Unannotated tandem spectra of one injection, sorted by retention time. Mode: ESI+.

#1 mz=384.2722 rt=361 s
86.0977 1
88.1132 3
88.1178 2
118.9225 4
135.9273 2
150.1393 1
162.9472 10
184.0743 4
212.1506 3
222.0109 4
240.0290 2
253.1499 3
262.2504 8
262.2625 3
266.1671 7
302.1479 18
363.2762 5
367.3583 5
367.3695 1
375.2658 16
384.2753 100

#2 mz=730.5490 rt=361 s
124.9993 3
184.0723 100
185.0753 31
712.5837 9
728.2606 5

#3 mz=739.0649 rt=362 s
314.2717 15
542.4794 16
556.5034 55
568.4986 12
569.5187 24
597.5133 17
598.4844 33
666.4886 46
667.4777 26
679.4796 4
680.5108 100
692.4980 27
693.4922 13
693.5210 4
725.5464 44
725.5826 57
726.5460 94
726.5664 18
726.5897 32
739.0697 9

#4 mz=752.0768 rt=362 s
568.5049 97
569.5092 36
692.5009 100
693.5035 53

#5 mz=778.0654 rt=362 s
124.9955 4
146.9907 4
184.0726 40
355.0618 4
504.2860 5
544.4857 5
568.5188 10
573.4885 5
595.4464 3
595.4719 39
595.5161 13
623.5070 5
645.4723 4
668.4937 6
692.4807 10
692.5048 7
719.4669 41
727.5721 33
732.5561 100
751.5633 13
751.5921 24
752.5740 4
752.5972 4
754.5435 9
756.5515 6
769.4720 9
778.0583 27

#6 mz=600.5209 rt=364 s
225.1464 11
277.2141 42
291.2227 11
295.2244 89
309.2443 77
327.2538 63
369.3602 6
415.2448 9
437.2036 6
518.3131 7
565.4883 10
565.5313 15
583.4860 100
583.5199 44
600.5284 78

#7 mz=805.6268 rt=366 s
184.0728 32
622.4927 1
746.4859 2
782.5769 1
803.9968 1
805.6238 100

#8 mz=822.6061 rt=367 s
184.0727 14
764.5620 40
807.5749 4
822.5998 100

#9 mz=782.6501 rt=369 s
86.0973 4
124.9994 10
184.0725 100
184.8550 4
184.9616 6
185.1671 4
496.3396 8
526.3273 4
780.0781 20

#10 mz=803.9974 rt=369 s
184.0732 79
185.0784 10
599.5095 8
621.4915 37
745.4775 50
758.5627 9
782.5712 100
783.5750 99
784.5800 46

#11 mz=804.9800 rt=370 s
146.9820 4
184.0722 16
313.2768 3
489.2382 4
599.5067 11
621.4849 95
622.4843 11
622.5063 5
717.5846 5
717.6114 3
745.4766 100
746.4408 4
746.4834 19
759.5750 3
782.5661 7
783.5848 15
784.5861 6
785.5596 3
801.9822 5

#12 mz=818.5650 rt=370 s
184.0727 16
759.5784 11
760.5752 72
782.5646 3
818.5764 100

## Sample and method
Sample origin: Homo sapiens
Study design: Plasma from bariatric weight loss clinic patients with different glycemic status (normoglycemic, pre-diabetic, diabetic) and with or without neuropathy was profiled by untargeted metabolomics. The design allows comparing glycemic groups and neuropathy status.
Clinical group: diabetic
Method: reversed-phase LC-MS positive mode QTOF
Material: plasma
Neuropathy: present
Title: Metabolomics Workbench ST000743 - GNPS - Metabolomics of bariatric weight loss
